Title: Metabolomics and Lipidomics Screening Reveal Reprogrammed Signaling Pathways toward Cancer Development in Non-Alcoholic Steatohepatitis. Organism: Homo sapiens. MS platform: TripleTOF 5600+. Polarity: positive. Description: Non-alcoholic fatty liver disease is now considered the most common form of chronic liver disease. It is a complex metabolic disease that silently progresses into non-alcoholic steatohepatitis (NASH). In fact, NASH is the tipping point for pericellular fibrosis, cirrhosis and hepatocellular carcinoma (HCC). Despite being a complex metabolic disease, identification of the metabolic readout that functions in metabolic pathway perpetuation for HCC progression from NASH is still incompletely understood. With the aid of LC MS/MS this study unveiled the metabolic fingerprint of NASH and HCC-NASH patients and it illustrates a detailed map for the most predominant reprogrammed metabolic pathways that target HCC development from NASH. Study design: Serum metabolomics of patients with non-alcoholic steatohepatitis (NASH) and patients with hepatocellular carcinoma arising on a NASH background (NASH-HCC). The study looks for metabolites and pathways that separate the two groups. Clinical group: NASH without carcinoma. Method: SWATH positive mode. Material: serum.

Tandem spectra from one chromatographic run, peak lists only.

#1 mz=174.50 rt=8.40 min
1. 70.065 33
2. 73.065 35
3. 84.081 38
4. 84.960 41
5. 91.054 27
6. 135.044 47
7. 149.023 94
8. 156.083 26
9. 157.092 43
10. 161.094 29
11. 162.111 100
12. 163.037 45
13. 164.137 34
14. 170.097 34

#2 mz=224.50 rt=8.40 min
1. 77.038 22
2. 91.055 17
3. 93.068 24
4. 105.000 79
5. 145.103 22
6. 149.023 76
7. 159.066 43
8. 161.064 100
9. 165.057 29
10. 203.054 24
11. 205.160 88
12. 217.107 20
13. 219.179 31
14. 220.184 30

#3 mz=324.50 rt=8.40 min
1. 69.033 23
2. 87.043 27
3. 89.059 100
4. 99.042 27
5. 131.070 22
6. 133.086 100
7. 177.113 25
8. 273.127 49
9. 274.112 31
10. 305.162 24
11. 307.117 23
12. 315.135 45
13. 316.182 83
14. 316.684 29

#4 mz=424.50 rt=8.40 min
1. 89.060 44
2. 133.086 73
3. 177.112 31
4. 185.119 25
5. 207.034 43
6. 221.083 33
7. 295.107 52
8. 399.259 38
9. 405.758 66
10. 406.262 39
11. 407.176 31
12. 409.186 68
13. 413.238 88
14. 415.254 100

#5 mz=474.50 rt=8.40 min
1. 89.060 33
2. 133.087 46
3. 147.066 41
4. 221.085 42
5. 281.055 42
6. 341.020 96
7. 429.092 46
8. 445.121 49
9. 452.292 37
10. 453.207 62
11. 453.344 37
12. 459.279 100
13. 460.285 42
14. 461.293 87

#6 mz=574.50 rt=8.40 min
1. 89.059 15
2. 133.086 42
3. 177.112 29
4. 221.138 10
5. 543.299 13
6. 547.329 100
7. 548.334 49
8. 549.337 13
9. 560.325 13
10. 564.356 91
11. 565.359 66
12. 566.361 25
13. 569.313 67
14. 570.317 21

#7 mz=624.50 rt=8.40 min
1. 133.086 28
2. 155.070 11
3. 177.112 20
4. 587.329 68
5. 588.330 21
6. 591.359 51
7. 592.363 17
8. 604.354 72
9. 605.362 30
10. 608.385 100
11. 609.388 51
12. 610.388 13
13. 613.345 26
14. 620.892 10

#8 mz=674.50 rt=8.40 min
1. 418.193 3
2. 489.230 5
3. 633.364 3
4. 650.395 9
5. 651.396 5
6. 653.337 22
7. 654.340 7
8. 655.736 5
9. 656.072 3
10. 656.406 4
11. 669.310 100
12. 670.315 33
13. 671.312 16
14. 672.315 6

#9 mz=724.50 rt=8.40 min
1. 645.337 35
2. 697.434 57
3. 700.432 35
4. 701.792 77
5. 702.294 54
6. 702.790 42
7. 705.423 49
8. 707.410 35
9. 709.780 71
10. 710.281 51
11. 713.341 100
12. 714.340 53
13. 720.768 40
14. 721.424 43

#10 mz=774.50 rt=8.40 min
1. 752.451 49
2. 752.965 100
3. 753.461 92
4. 753.963 60
5. 754.456 43
6. 758.408 45
7. 760.958 81
8. 761.467 80
9. 762.139 48
10. 764.459 42
11. 766.469 46
12. 766.802 66
13. 767.136 76
14. 767.468 88

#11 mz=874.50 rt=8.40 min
1. 843.518 28
2. 853.995 27
3. 854.993 25
4. 857.439 25
5. 862.493 24
6. 863.434 88
7. 864.029 78
8. 864.528 90
9. 865.029 51
10. 865.498 44
11. 871.027 25
12. 871.546 28
13. 872.029 69
14. 872.529 100

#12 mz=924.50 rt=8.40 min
1. 901.995 53
2. 902.505 48
3. 903.004 52
4. 903.507 45
5. 905.530 40
6. 910.545 35
7. 910.994 37
8. 911.518 37
9. 919.557 100
10. 920.066 95
11. 920.455 60
12. 920.560 81
13. 921.449 36
14. 921.564 46

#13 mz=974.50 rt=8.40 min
1. 950.562 49
2. 951.058 33
3. 951.547 53
4. 957.537 66
5. 958.033 51
6. 958.546 85
7. 959.046 45
8. 959.535 100
9. 960.555 89
10. 961.559 62
11. 964.500 49
12. 965.535 37
13. 966.027 36
14. 970.560 33

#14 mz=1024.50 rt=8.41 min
1. 983.610 58
2. 984.096 58
3. 1002.579 51
4. 1005.081 52
5. 1006.088 53
6. 1006.576 75
7. 1007.089 69
8. 1013.066 77
9. 1013.574 100
10. 1014.064 70
11. 1014.592 71
12. 1015.083 61
13. 1016.587 57
14. 1022.571 51

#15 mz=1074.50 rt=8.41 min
1. 1038.624 9
2. 1054.619 19
3. 1055.631 10
4. 1056.597 9
5. 1058.410 100
6. 1059.408 64
7. 1060.401 31
8. 1066.897 9
9. 1067.567 11
10. 1068.612 11
11. 1070.614 15
12. 1071.035 12
13. 1071.291 14
14. 1071.559 14

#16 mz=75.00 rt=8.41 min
1. 53.003 11
2. 53.040 6
3. 55.056 3
4. 56.051 4
5. 56.963 3
6. 57.032 3
7. 58.068 3
8. 59.052 100
9. 60.050 9
10. 60.082 8
11. 61.036 17
12. 65.041 6
13. 69.045 18
14. 70.068 6

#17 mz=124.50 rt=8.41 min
1. 58.065 81
2. 59.048 20
3. 59.072 16
4. 65.038 14
5. 70.062 8
6. 72.082 9
7. 73.065 12
8. 74.063 8
9. 77.039 12
10. 108.079 11
11. 117.068 9
12. 118.085 100
13. 119.087 11
14. 121.031 15

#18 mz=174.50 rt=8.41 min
1. 59.048 47
2. 67.054 38
3. 73.063 47
4. 79.053 34
5. 91.053 39
6. 93.066 41
7. 105.066 35
8. 107.049 36
9. 116.071 36
10. 118.085 38
11. 135.043 75
12. 149.022 100
13. 162.113 69
14. 163.038 46

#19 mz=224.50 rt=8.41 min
1. 105.001 93
2. 111.116 19
3. 144.098 20
4. 149.024 95
5. 159.065 32
6. 161.063 100
7. 165.056 28
8. 177.056 25
9. 203.053 32
10. 205.160 78
11. 206.160 18
12. 217.109 20
13. 219.176 24
14. 220.182 27

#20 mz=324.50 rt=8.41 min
1. 89.061 88
2. 133.086 100
3. 155.072 15
4. 177.111 48
5. 199.122 18
6. 227.118 18
7. 273.124 37
8. 296.182 59
9. 296.683 19
10. 301.139 19
11. 311.204 16
12. 315.142 48
13. 316.182 97
14. 316.683 21

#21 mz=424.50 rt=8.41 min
1. 89.058 33
2. 133.084 59
3. 177.109 26
4. 221.082 28
5. 385.150 26
6. 399.259 28
7. 405.760 55
8. 406.262 33
9. 409.183 43
10. 413.240 100
11. 413.743 30
12. 415.255 86
13. 416.263 30
14. 421.750 33

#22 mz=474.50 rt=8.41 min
1. 133.086 44
2. 147.065 26
3. 221.086 28
4. 341.017 62
5. 429.087 35
6. 445.123 46
7. 452.292 29
8. 452.795 25
9. 453.209 59
10. 454.222 25
11. 459.284 91
12. 460.285 26
13. 461.294 100
14. 461.799 39

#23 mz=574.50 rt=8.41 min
1. 89.059 16
2. 133.085 42
3. 177.112 28
4. 221.137 11
5. 543.305 13
6. 547.331 100
7. 548.335 47
8. 549.338 13
9. 560.327 14
10. 564.357 93
11. 565.360 66
12. 566.363 25
13. 569.313 74
14. 570.316 20

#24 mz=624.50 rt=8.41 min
1. 89.059 13
2. 133.085 39
3. 177.112 26
4. 587.324 31
5. 588.329 10
6. 591.355 88
7. 592.360 38
8. 604.351 38
9. 605.357 15
10. 608.381 100
11. 609.385 68
12. 610.386 26
13. 613.339 56
14. 614.343 17

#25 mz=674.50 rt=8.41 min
1. 418.194 4
2. 489.230 6
3. 650.395 9
4. 650.738 4
5. 651.396 4
6. 653.338 20
7. 654.337 8
8. 655.732 5
9. 656.071 4
10. 656.403 4
11. 669.309 100
12. 670.314 31
13. 671.311 16
14. 672.318 6

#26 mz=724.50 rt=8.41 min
1. 645.339 30
2. 697.430 25
3. 701.792 67
4. 702.295 39
5. 705.417 37
6. 706.412 37
7. 709.772 53
8. 710.283 41
9. 710.784 32
10. 713.337 100
11. 714.355 48
12. 720.771 27
13. 721.426 40
14. 722.417 27

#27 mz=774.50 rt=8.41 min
1. 751.442 46
2. 752.457 58
3. 752.963 100
4. 753.467 91
5. 753.969 61
6. 754.450 47
7. 759.418 56
8. 760.960 63
9. 761.465 85
10. 766.472 53
11. 766.803 51
12. 767.135 56
13. 767.474 58
14. 772.455 47

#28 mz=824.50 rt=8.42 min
1. 803.822 48
2. 804.158 48
3. 804.489 49
4. 808.491 100
5. 808.824 68
6. 809.002 86
7. 809.332 49
8. 809.485 66
9. 810.500 82
10. 811.487 67
11. 816.488 90
12. 816.998 70
13. 817.481 63
14. 824.491 48

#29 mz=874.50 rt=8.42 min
1. 854.488 39
2. 855.499 49
3. 860.466 32
4. 862.481 30
5. 863.434 100
6. 863.518 30
7. 864.031 87
8. 864.525 90
9. 865.025 70
10. 865.465 35
11. 869.510 31
12. 871.523 29
13. 872.028 74
14. 872.530 87

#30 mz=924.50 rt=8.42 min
1. 902.004 30
2. 902.507 54
3. 903.007 31
4. 903.520 49
5. 904.528 41
6. 910.531 30
7. 911.512 32
8. 915.537 31
9. 919.565 86
10. 920.068 100
11. 920.459 59
12. 920.565 67
13. 921.477 46
14. 921.560 49

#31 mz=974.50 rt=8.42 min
1. 950.556 38
2. 953.569 35
3. 957.554 76
4. 958.045 39
5. 958.542 79
6. 959.047 49
7. 959.543 100
8. 960.552 64
9. 961.071 29
10. 961.564 50
11. 964.483 32
12. 965.544 37
13. 966.045 32
14. 966.548 43

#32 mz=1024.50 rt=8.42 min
1. 975.099 45
2. 975.593 46
3. 983.601 90
4. 984.092 87
5. 994.576 45
6. 1002.572 67
7. 1003.573 49
8. 1005.082 67
9. 1005.570 69
10. 1006.073 100
11. 1013.075 61
12. 1013.563 71
13. 1014.070 71
14. 1014.574 66

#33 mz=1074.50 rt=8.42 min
1. 1039.138 10
2. 1054.616 23
3. 1055.609 19
4. 1056.620 11
5. 1058.403 100
6. 1059.409 54
7. 1060.410 26
8. 1060.616 11
9. 1068.586 10
10. 1069.591 14
11. 1070.609 16
12. 1071.046 11
13. 1071.277 17
14. 1071.546 24

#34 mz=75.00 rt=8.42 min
1. 53.001 17
2. 55.053 5
3. 57.033 3
4. 58.026 13
5. 58.066 3
6. 59.049 100
7. 60.045 10
8. 60.079 9
9. 61.032 23
10. 65.038 8
11. 69.043 16
12. 72.043 8
13. 72.081 11
14. 73.066 8

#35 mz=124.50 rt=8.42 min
1. 55.055 10
2. 58.065 82
3. 59.050 26
4. 59.072 22
5. 65.037 12
6. 70.064 9
7. 72.081 9
8. 73.065 9
9. 77.041 9
10. 79.052 8
11. 84.081 12
12. 118.086 100
13. 119.089 10
14. 121.030 17

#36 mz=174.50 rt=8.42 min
1. 73.066 31
2. 103.050 27
3. 118.086 26
4. 135.046 62
5. 135.108 30
6. 143.119 26
7. 149.025 78
8. 150.029 37
9. 157.097 28
10. 159.074 39
11. 162.113 100
12. 163.041 54
13. 163.120 33
14. 172.129 25

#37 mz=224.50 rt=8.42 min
1. 91.056 27
2. 105.001 84
3. 141.001 22
4. 147.071 19
5. 149.024 100
6. 159.067 34
7. 161.065 78
8. 165.059 26
9. 203.054 21
10. 205.161 34
11. 207.178 18
12. 212.141 18
13. 217.111 20
14. 217.162 21

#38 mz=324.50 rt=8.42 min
1. 73.029 12
2. 87.045 11
3. 89.060 83
4. 133.087 100
5. 177.113 46
6. 221.138 15
7. 273.122 13
8. 296.186 78
9. 296.687 21
10. 304.701 16
11. 307.118 12
12. 311.207 17
13. 315.140 19
14. 316.180 45

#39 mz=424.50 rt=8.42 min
1. 86.061 32
2. 87.045 31
3. 89.061 75
4. 133.088 100
5. 195.122 25
6. 207.038 39
7. 221.084 36
8. 295.104 40
9. 399.266 41
10. 405.762 38
11. 409.193 52
12. 413.240 66
13. 415.256 93
14. 416.260 27

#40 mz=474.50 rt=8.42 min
1. 89.058 29
2. 133.086 49
3. 221.085 34
4. 341.019 71
5. 429.086 40
6. 445.122 62
7. 446.120 28
8. 447.122 29
9. 453.209 38
10. 453.339 45
11. 459.284 93
12. 460.279 56
13. 461.294 100
14. 461.797 48

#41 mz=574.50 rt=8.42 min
1. 89.059 15
2. 133.085 40
3. 177.112 26
4. 221.138 10
5. 543.301 14
6. 547.331 100
7. 548.335 44
8. 549.340 12
9. 560.328 15
10. 564.357 95
11. 565.362 64
12. 566.361 26
13. 569.314 53
14. 570.319 14

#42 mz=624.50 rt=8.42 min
1. 89.059 12
2. 133.085 40
3. 177.112 34
4. 221.138 11
5. 587.329 22
6. 591.358 100
7. 592.364 51
8. 593.363 13
9. 604.354 26
10. 608.384 92
11. 609.390 67
12. 610.391 34
13. 613.341 79
14. 614.347 20

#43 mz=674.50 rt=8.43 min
1. 289.150 4
2. 418.191 5
3. 489.230 6
4. 650.397 9
5. 650.736 6
6. 651.396 5
7. 653.334 18
8. 654.334 7
9. 655.736 7
10. 656.400 4
11. 669.307 100
12. 670.312 29
13. 671.313 15
14. 672.319 6

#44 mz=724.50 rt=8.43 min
1. 645.332 28
2. 693.089 27
3. 697.423 51
4. 697.936 29
5. 701.792 48
6. 702.300 27
7. 705.420 34
8. 705.931 29
9. 707.415 27
10. 709.781 44
11. 710.282 34
12. 713.380 100
13. 714.343 33
14. 721.424 41

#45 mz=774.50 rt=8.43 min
1. 751.951 43
2. 752.456 64
3. 752.966 65
4. 753.459 78
5. 753.970 51
6. 757.368 49
7. 758.388 45
8. 760.965 49
9. 761.468 100
10. 762.467 45
11. 766.469 57
12. 766.804 68
13. 767.137 74
14. 767.467 65

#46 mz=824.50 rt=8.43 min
1. 803.474 38
2. 803.825 40
3. 804.158 36
4. 804.483 57
5. 808.492 100
6. 808.836 47
7. 809.000 76
8. 809.496 53
9. 810.501 73
10. 811.494 42
11. 816.491 71
12. 816.993 47
13. 817.482 47
14. 822.460 38

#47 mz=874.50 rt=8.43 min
1. 850.521 30
2. 851.503 28
3. 855.501 31
4. 857.444 26
5. 862.504 28
6. 863.445 100
7. 864.031 81
8. 864.527 96
9. 865.036 57
10. 865.441 29
11. 865.525 40
12. 870.520 29
13. 872.023 75
14. 872.528 94

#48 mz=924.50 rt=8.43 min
1. 902.520 42
2. 903.012 32
3. 903.516 41
4. 904.543 31
5. 905.551 38
6. 910.525 35
7. 911.527 36
8. 916.526 33
9. 919.561 83
10. 920.070 83
11. 920.469 90
12. 920.565 50
13. 921.471 100
14. 922.459 55

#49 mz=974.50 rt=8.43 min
1. 950.555 53
2. 951.058 42
3. 951.537 62
4. 952.521 48
5. 957.545 80
6. 958.039 81
7. 958.540 94
8. 959.044 76
9. 959.533 100
10. 960.560 58
11. 961.560 52
12. 966.546 42
13. 967.347 44
14. 971.547 51

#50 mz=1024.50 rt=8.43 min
1. 983.594 93
2. 984.099 73
3. 1003.568 61
4. 1005.064 87
5. 1005.577 100
6. 1006.075 96
7. 1006.570 53
8. 1013.057 58
9. 1013.578 98
10. 1014.075 65
11. 1014.569 84
12. 1015.079 66
13. 1021.076 66
14. 1021.569 63

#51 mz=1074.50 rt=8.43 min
1. 1054.622 22
2. 1055.631 18
3. 1058.409 100
4. 1059.408 63
5. 1060.420 24
6. 1060.601 12
7. 1066.892 13
8. 1067.224 12
9. 1068.594 11
10. 1069.110 11
11. 1070.598 24
12. 1071.043 16
13. 1071.293 14
14. 1071.546 26

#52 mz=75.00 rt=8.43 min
1. 53.002 6
2. 53.037 6
3. 55.054 4
4. 57.032 3
5. 58.064 7
6. 59.050 100
7. 60.047 10
8. 60.089 2
9. 61.039 21
10. 65.038 4
11. 69.044 13
12. 70.069 11
13. 72.042 2
14. 72.079 4

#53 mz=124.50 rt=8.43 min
1. 58.065 70
2. 59.049 19
3. 59.072 20
4. 65.038 11
5. 70.064 10
6. 72.079 12
7. 73.065 8
8. 84.080 10
9. 109.010 9
10. 114.067 10
11. 118.087 100
12. 119.085 8
13. 121.030 11
14. 122.098 9

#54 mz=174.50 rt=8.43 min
1. 70.065 25
2. 121.091 23
3. 130.084 27
4. 133.069 25
5. 135.048 56
6. 135.107 27
7. 149.024 76
8. 151.108 25
9. 158.099 27
10. 160.105 38
11. 162.115 100
12. 163.040 37
13. 163.119 27
14. 172.112 26

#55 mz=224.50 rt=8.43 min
1. 77.038 23
2. 91.054 24
3. 93.069 29
4. 104.999 100
5. 149.025 94
6. 159.067 37
7. 161.064 83
8. 165.057 46
9. 177.054 37
10. 203.054 21
11. 205.159 82
12. 217.116 21
13. 219.175 31
14. 222.119 33

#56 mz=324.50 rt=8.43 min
1. 73.027 10
2. 89.059 92
3. 124.079 9
4. 133.085 100
5. 155.099 11
6. 177.111 53
7. 199.124 16
8. 221.138 19
9. 296.183 88
10. 296.684 29
11. 304.696 18
12. 315.146 23
13. 316.179 32
14. 316.680 12

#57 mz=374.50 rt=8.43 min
1. 89.061 46
2. 133.086 61
3. 149.024 49
4. 177.111 24
5. 266.997 25
6. 338.195 22
7. 355.071 42
8. 355.231 47
9. 360.204 33
10. 365.154 24
11. 369.220 22
12. 370.242 100
13. 371.099 21
14. 371.229 58

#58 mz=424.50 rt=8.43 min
1. 89.062 57
2. 133.087 79
3. 207.032 33
4. 221.085 37
5. 295.102 48
6. 405.761 43
7. 407.180 33
8. 409.185 34
9. 411.220 37
10. 413.241 90
11. 413.737 33
12. 415.252 100
13. 416.246 34
14. 422.259 27

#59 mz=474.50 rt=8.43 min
1. 89.061 25
2. 133.087 33
3. 341.022 56
4. 429.096 23
5. 445.127 52
6. 446.120 32
7. 452.295 23
8. 453.215 41
9. 459.285 100
10. 460.283 32
11. 461.297 72
12. 461.801 55
13. 462.296 24
14. 472.282 22

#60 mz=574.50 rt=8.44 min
1. 89.059 18
2. 133.085 42
3. 177.112 28
4. 221.139 10
5. 543.299 15
6. 547.332 100
7. 548.336 49
8. 549.340 11
9. 560.326 16
10. 564.358 96
11. 565.363 66
12. 566.363 25
13. 569.315 40
14. 570.320 12

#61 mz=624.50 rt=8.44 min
1. 89.058 14
2. 133.084 40
3. 177.112 34
4. 221.138 12
5. 587.329 17
6. 591.357 100
7. 592.362 57
8. 593.365 14
9. 604.353 22
10. 608.383 94
11. 609.388 69
12. 610.389 39
13. 613.341 75
14. 614.346 21

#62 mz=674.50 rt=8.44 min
1. 289.150 11
2. 418.193 9
3. 489.227 16
4. 602.317 7
5. 650.389 9
6. 651.392 7
7. 653.333 17
8. 654.332 9
9. 655.283 19
10. 655.780 14
11. 666.271 10
12. 669.308 100
13. 670.311 33
14. 671.313 17

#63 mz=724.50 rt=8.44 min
1. 645.330 28
2. 701.794 46
3. 702.293 35
4. 705.418 33
5. 709.777 44
6. 710.280 26
7. 710.782 32
8. 713.338 100
9. 714.341 59
10. 715.406 33
11. 719.418 28
12. 720.768 25
13. 721.422 39
14. 722.414 33

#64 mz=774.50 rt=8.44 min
1. 752.457 40
2. 752.959 100
3. 753.465 77
4. 753.961 45
5. 757.367 91
6. 758.378 61
7. 760.966 52
8. 761.469 74
9. 761.804 53
10. 762.138 43
11. 766.476 58
12. 766.804 71
13. 767.146 73
14. 767.474 47

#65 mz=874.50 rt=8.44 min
1. 842.516 27
2. 850.036 30
3. 854.993 33
4. 855.527 32
5. 863.443 56
6. 863.522 38
7. 864.036 95
8. 864.537 100
9. 865.035 57
10. 865.528 31
11. 866.490 28
12. 871.535 27
13. 872.033 83
14. 872.539 88

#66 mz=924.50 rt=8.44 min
1. 902.009 38
2. 902.513 34
3. 903.513 42
4. 904.537 30
5. 905.551 32
6. 907.457 47
7. 911.522 30
8. 915.542 36
9. 919.559 76
10. 920.073 68
11. 920.471 96
12. 920.569 45
13. 921.451 100
14. 922.443 52

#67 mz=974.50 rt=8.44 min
1. 950.553 46
2. 951.550 48
3. 952.524 56
4. 953.563 46
5. 957.548 83
6. 958.048 43
7. 958.545 69
8. 959.551 100
9. 964.548 43
10. 965.559 62
11. 966.024 43
12. 966.349 62
13. 967.352 44
14. 971.571 42

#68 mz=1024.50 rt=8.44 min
1. 975.097 64
2. 976.104 52
3. 983.606 73
4. 984.105 81
5. 1002.570 65
6. 1005.085 74
7. 1005.576 81
8. 1006.087 71
9. 1006.576 51
10. 1007.604 56
11. 1013.576 100
12. 1014.083 78
13. 1014.591 62
14. 1015.610 58

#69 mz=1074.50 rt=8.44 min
1. 1050.467 35
2. 1051.474 57
3. 1052.479 25
4. 1054.617 27
5. 1056.631 12
6. 1058.409 100
7. 1059.409 64
8. 1060.396 30
9. 1061.115 14
10. 1068.609 14
11. 1069.104 16
12. 1069.604 15
13. 1070.617 13
14. 1071.547 17

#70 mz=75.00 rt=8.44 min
1. 50.014 4
2. 53.002 16
3. 53.036 7
4. 54.004 6
5. 55.051 5
6. 58.028 5
7. 59.049 100
8. 60.045 10
9. 60.073 6
10. 61.037 22
11. 65.039 5
12. 69.045 23
13. 70.065 11
14. 73.064 7

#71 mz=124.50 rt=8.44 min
1. 55.056 11
2. 58.066 70
3. 59.051 19
4. 59.073 26
5. 65.040 17
6. 70.066 19
7. 72.082 9
8. 73.066 20
9. 84.047 9
10. 91.056 10
11. 114.093 9
12. 118.088 100
13. 121.031 15
14. 122.098 8

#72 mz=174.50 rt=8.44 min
1. 70.066 32
2. 84.960 26
3. 103.043 25
4. 105.072 24
5. 133.064 42
6. 135.044 57
7. 143.116 26
8. 149.024 85
9. 157.087 29
10. 158.103 27
11. 160.098 34
12. 162.114 100
13. 163.040 41
14. 170.095 27

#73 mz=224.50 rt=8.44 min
1. 77.039 26
2. 91.054 33
3. 93.069 35
4. 104.999 94
5. 129.067 21
6. 149.022 100
7. 159.063 24
8. 161.063 90
9. 165.054 26
10. 177.053 17
11. 205.156 67
12. 209.092 17
13. 219.174 23
14. 220.183 48

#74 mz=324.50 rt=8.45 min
1. 73.028 13
2. 87.045 11
3. 89.059 100
4. 120.081 12
5. 133.086 78
6. 177.112 32
7. 197.930 10
8. 221.141 11
9. 273.124 10
10. 296.186 55
11. 296.685 15
12. 305.152 10
13. 315.131 10
14. 316.181 23

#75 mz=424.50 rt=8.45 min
1. 89.061 40
2. 133.087 72
3. 207.033 31
4. 221.085 46
5. 295.104 41
6. 391.225 29
7. 405.163 33
8. 405.761 40
9. 406.261 35
10. 407.172 36
11. 409.184 39
12. 413.240 66
13. 415.255 100
14. 416.263 39

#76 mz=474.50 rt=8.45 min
1. 133.084 51
2. 221.085 33
3. 341.017 59
4. 429.086 37
5. 435.251 53
6. 445.115 82
7. 452.285 32
8. 453.212 44
9. 455.247 27
10. 457.267 27
11. 459.280 100
12. 460.285 34
13. 461.291 95
14. 461.791 57

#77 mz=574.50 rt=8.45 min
1. 89.059 12
2. 133.086 37
3. 177.113 23
4. 221.139 9
5. 543.304 12
6. 547.332 100
7. 548.335 39
8. 549.336 11
9. 560.331 13
10. 564.357 96
11. 565.361 58
12. 566.365 20
13. 569.315 43
14. 570.316 15

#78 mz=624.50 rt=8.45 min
1. 89.059 13
2. 133.085 42
3. 177.112 35
4. 221.139 13
5. 587.327 14
6. 591.357 100
7. 592.363 53
8. 593.365 17
9. 604.354 19
10. 608.383 89
11. 609.388 67
12. 610.391 35
13. 613.341 80
14. 614.346 21

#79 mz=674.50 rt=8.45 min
1. 175.107 12
2. 289.149 20
3. 418.194 18
4. 489.229 31
5. 602.315 14
6. 653.335 19
7. 655.280 33
8. 655.779 28
9. 656.284 13
10. 666.273 20
11. 666.771 13
12. 669.309 100
13. 670.313 35
14. 671.311 17

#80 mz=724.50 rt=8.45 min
1. 645.332 23
2. 692.756 24
3. 696.423 21
4. 697.427 25
5. 701.785 32
6. 702.294 23
7. 705.413 35
8. 709.778 33
9. 710.793 20
10. 713.333 100
11. 714.341 52
12. 715.338 30
13. 719.409 29
14. 721.419 25

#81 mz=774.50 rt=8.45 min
1. 752.442 39
2. 752.958 52
3. 753.457 51
4. 757.359 100
5. 758.366 73
6. 759.358 40
7. 760.953 41
8. 761.462 65
9. 761.801 51
10. 762.135 44
11. 766.470 40
12. 766.800 44
13. 767.137 64
14. 767.471 65

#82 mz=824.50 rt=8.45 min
1. 803.830 59
2. 804.160 66
3. 804.491 78
4. 806.480 45
5. 807.481 48
6. 808.497 100
7. 808.826 58
8. 808.998 84
9. 809.494 65
10. 810.503 92
11. 811.499 60
12. 816.487 68
13. 817.002 61
14. 817.485 59

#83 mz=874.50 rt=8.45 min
1. 850.523 38
2. 854.483 27
3. 855.012 29
4. 855.503 31
5. 861.485 30
6. 862.503 30
7. 863.430 60
8. 863.515 34
9. 864.029 80
10. 864.534 100
11. 865.030 59
12. 869.515 31
13. 872.026 65
14. 872.532 81

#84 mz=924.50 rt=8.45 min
1. 902.506 23
2. 903.006 18
3. 903.511 22
4. 905.550 18
5. 907.474 45
6. 908.474 22
7. 910.526 21
8. 911.528 17
9. 919.566 39
10. 920.066 33
11. 920.461 69
12. 920.567 27
13. 921.451 100
14. 922.445 50

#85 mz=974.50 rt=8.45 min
1. 951.045 34
2. 951.530 66
3. 957.537 62
4. 958.031 48
5. 958.533 72
6. 959.056 39
7. 959.386 100
8. 959.542 66
9. 960.554 49
10. 961.548 52
11. 966.034 36
12. 966.341 61
13. 966.541 34
14. 967.339 35

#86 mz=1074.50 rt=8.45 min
1. 1050.481 55
2. 1051.483 100
3. 1052.485 39
4. 1053.488 13
5. 1054.631 10
6. 1055.629 9
7. 1058.413 49
8. 1059.411 31
9. 1060.410 15
10. 1066.898 8
11. 1069.608 8
12. 1070.613 12
13. 1071.547 9
14. 1072.458 24

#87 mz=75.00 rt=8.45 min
1. 53.003 7
2. 54.037 3
3. 55.053 8
4. 57.066 3
5. 59.050 100
6. 60.044 9
7. 60.080 10
8. 61.038 15
9. 65.040 4
10. 67.053 3
11. 69.043 15
12. 70.063 3

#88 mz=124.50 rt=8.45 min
1. 58.066 39
2. 59.049 25
3. 59.071 19
4. 65.038 17
5. 70.065 13
6. 72.081 9
7. 73.064 15
8. 77.039 16
9. 93.066 9
10. 114.083 10
11. 117.069 9
12. 118.085 100
13. 121.030 13
14. 121.078 7

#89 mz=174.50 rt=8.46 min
1. 70.064 36
2. 81.069 33
3. 91.055 32
4. 120.079 40
5. 121.028 32
6. 133.065 32
7. 135.043 71
8. 135.102 38
9. 147.055 35
10. 149.022 100
11. 157.094 33
12. 162.114 100
13. 163.039 39
14. 170.094 46

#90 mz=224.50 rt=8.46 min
1. 93.068 17
2. 105.000 66
3. 111.116 17
4. 143.052 19
5. 149.023 100
6. 159.066 29
7. 161.064 72
8. 165.054 19
9. 203.060 19
10. 203.144 17
11. 205.157 46
12. 217.108 23
13. 219.177 18
14. 220.181 24

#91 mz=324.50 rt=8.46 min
1. 89.061 72
2. 120.082 100
3. 121.084 14
4. 133.087 57
5. 177.114 28
6. 221.140 9
7. 296.187 41
8. 296.686 13
9. 301.150 14
10. 304.700 10
11. 307.116 10
12. 313.157 27
13. 315.138 17
14. 316.183 27
